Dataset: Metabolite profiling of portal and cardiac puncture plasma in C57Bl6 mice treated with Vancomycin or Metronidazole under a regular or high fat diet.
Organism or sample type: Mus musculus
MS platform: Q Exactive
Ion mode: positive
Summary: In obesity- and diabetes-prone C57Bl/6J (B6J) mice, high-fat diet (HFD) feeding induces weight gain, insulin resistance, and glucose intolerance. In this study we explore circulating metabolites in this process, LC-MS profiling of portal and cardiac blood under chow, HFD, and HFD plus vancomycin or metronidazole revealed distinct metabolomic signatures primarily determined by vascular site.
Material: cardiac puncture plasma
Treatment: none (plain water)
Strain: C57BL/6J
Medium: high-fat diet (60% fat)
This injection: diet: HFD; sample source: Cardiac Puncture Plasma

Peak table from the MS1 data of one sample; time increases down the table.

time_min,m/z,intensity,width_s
8.45,176.040,6.5e5,4
8.45,438.176,4.4e5,3
8.45,152.021,2.8e5,8
8.45,518.315,2.4e5,7
8.45,307.108,4.0e5,4
8.45,275.026,2.9e5,2
8.45,255.982,2.2e5,2
8.45,581.200,1.9e5,3
8.45,72.055,1.9e5,2
8.46,90.054,2.7e6,2
8.46,186.980,2.2e6,13
8.46,678.330,7.9e5,4
8.46,301.100,3.6e5,4
8.46,135.101,3.4e5,41
8.46,264.141,3.1e5,5
8.46,432.169,3.0e5,3
8.46,496.336,2.6e5,12
8.46,234.000,5.8e5,4
8.46,525.282,4.3e5,3
8.46,161.969,3.5e5,12
8.46,205.081,3.0e5,4
8.46,155.055,2.9e5,4
8.46,612.795,1.8e5,4
8.46,114.066,8.5e5,5
8.46,139.987,7.1e5,13
8.47,347.147,8.0e5,5
8.47,142.990,3.5e5,12
8.47,188.977,3.0e5,12
8.47,176.102,2.3e6,1
8.48,141.982,3.7e5,12
8.48,163.964,2.1e5,13
8.49,145.954,4.8e5,12
8.49,360.135,5.7e5,5
8.49,111.020,3.5e5,7
8.50,190.117,3.1e5,4
8.50,189.122,8.6e5,4
8.50,257.201,7.0e5,4
8.51,145.169,2.4e5,33
8.51,583.400,2.2e5,3
8.51,385.289,2.0e5,5
8.51,146.979,3.7e5,27
8.52,113.070,1.9e5,4
8.52,177.099,1.8e5,4
8.52,177.105,9.8e5,4
8.52,131.533,3.1e5,13
8.53,198.084,2.2e6,3
8.53,562.841,8.0e5,6
8.53,214.058,4.0e5,2
8.53,292.203,7.1e5,4
8.53,226.011,6.5e5,14
8.53,220.065,2.3e5,4
8.54,562.339,1.3e6,7
8.55,146.080,7.3e5,4
8.55,228.006,2.9e5,13
8.55,387.305,1.9e5,3
8.55,245.074,3.2e5,17
8.55,175.053,1.7e5,4
8.57,181.987,2.9e5,13
8.57,409.112,1.8e5,10
8.59,118.085,1.0e6,5
8.59,154.066,2.9e5,4
8.59,343.085,1.5e6,3
8.59,327.111,1.1e6,3
8.59,288.103,3.3e5,4
8.59,144.555,2.2e5,3
8.59,194.095,1.7e5,3
8.60,153.570,1.1e6,3
8.60,217.103,1.9e5,26
8.61,272.206,1.7e5,4
8.62,198.086,3.5e5,3
8.62,173.077,3.2e5,15
8.62,196.153,1.7e5,13
8.63,216.062,1.0e6,3
8.63,441.329,1.7e5,4
8.64,356.103,1.8e5,4
8.64,221.168,1.9e6,4
8.64,194.569,3.3e5,4
8.65,255.089,2.4e5,4
8.65,584.352,1.4e6,10
8.65,262.126,3.6e5,4
8.65,245.159,3.3e5,4
8.65,100.111,1.8e5,16
8.66,94.044,8.4e5,1
8.66,130.016,7.5e5,2
8.66,284.206,3.1e5,6
8.66,82.537,3.0e5,1
8.66,104.106,8.2e5,12
8.66,112.005,6.7e5,2
8.68,253.182,2.7e5,5
8.68,94.044,1.8e6,1
8.68,256.211,6.4e5,4
8.68,146.029,6.0e5,6
8.68,261.142,3.7e5,3
8.68,177.995,2.3e5,5
8.69,114.558,5.2e5,5
8.69,94.545,2.7e5,3
8.69,94.546,2.2e5,4
8.70,94.044,2.4e6,3
8.70,241.998,2.1e6,4
8.70,111.009,1.0e6,6
8.70,82.537,6.9e5,5
8.70,291.974,4.3e5,5
8.70,82.013,3.9e5,6
8.70,268.958,3.2e5,4
8.70,223.987,5.0e5,4
8.70,123.040,4.8e5,5
8.70,355.977,2.0e5,3
8.71,85.027,3.6e5,2
8.71,244.211,2.0e6,4
8.71,95.043,4.4e5,4
8.71,155.029,1.9e5,5
8.72,205.120,9.5e5,1
8.72,276.117,4.2e5,5
8.72,129.022,2.9e5,2
8.72,130.085,2.1e5,5
8.72,562.841,2.0e5,3
8.73,85.028,6.3e5,2
8.73,205.120,1.1e6,3
8.73,239.147,2.8e5,32
8.73,114.091,2.0e5,16
8.74,145.049,5.9e5,4
8.75,226.103,8.3e5,3
8.75,128.070,2.1e5,11
8.76,129.065,5.2e5,3
8.76,330.146,2.1e5,4
8.77,606.867,9.5e5,7
8.77,163.132,7.5e5,124
8.78,248.147,6.1e5,4
8.78,272.206,3.4e5,4
8.79,125.985,1.6e6,1
8.79,167.012,1.6e6,1
8.79,606.365,1.4e6,9
8.79,262.163,1.3e6,4
8.79,196.153,1.9e5,8
8.80,188.034,1.9e5,4
8.84,132.137,3.1e5,4
8.85,208.038,1.1e6,6
8.86,221.168,4.1e5,3
8.86,102.033,5.7e5,2
8.87,171.004,3.1e5,5
8.87,100.111,1.9e5,11
8.87,111.038,8.1e5,2
8.87,193.973,5.4e5,13
8.87,122.546,4.8e5,2
8.88,240.179,2.6e5,13
8.88,584.854,2.5e5,7
8.88,176.127,1.8e5,7
8.89,255.942,5.4e5,7
8.89,214.916,3.7e5,3
8.90,84.959,2.7e6,5
8.90,129.978,3.8e5,11
8.90,170.957,3.3e5,6
8.90,90.525,2.6e5,5
8.90,152.946,7.8e5,11
8.90,159.980,1.9e5,3
8.90,125.020,1.8e5,4
8.91,99.531,3.8e5,6
8.91,323.215,8.9e5,3
8.92,628.377,1.4e6,9
8.92,248.147,1.1e6,6
8.92,164.118,9.5e5,4
8.92,200.067,8.2e5,4
8.92,118.064,2.7e5,34
8.92,345.197,2.7e5,2
8.92,639.918,1.8e5,3
8.92,273.952,4.1e5,9
8.92,232.926,2.9e5,5
8.92,391.281,2.9e5,27
8.92,300.199,1.8e5,1
8.93,102.033,8.9e5,7
8.94,84.959,2.6e6,2
8.94,111.038,1.0e6,6
8.94,628.879,9.5e5,9
8.94,296.968,2.7e5,10
8.96,141.065,1.9e6,5
8.96,185.022,1.4e6,12
8.96,195.122,7.1e5,459
8.96,173.200,2.1e5,9
8.96,217.103,1.9e5,6
8.97,176.163,1.5e6,4
8.97,243.181,1.3e6,3
8.97,118.085,1.2e6,2
8.97,144.981,6.4e5,30
8.99,138.054,2.9e5,4
9.00,341.288,4.4e5,3
9.00,139.122,2.5e5,131
9.00,142.026,2.0e5,10
9.02,173.077,4.1e5,17
9.02,606.867,2.3e5,7
9.05,650.390,1.2e6,9
9.06,118.077,4.3e5,5
9.08,103.130,2.4e5,3
9.08,156.041,2.0e6,7
9.08,330.145,2.3e5,2
9.08,191.174,1.9e5,3
9.08,202.037,1.8e5,3
9.08,273.119,6.4e5,3
9.09,294.211,4.3e5,3
9.11,90.054,1.9e5,58
9.12,118.093,5.3e5,5
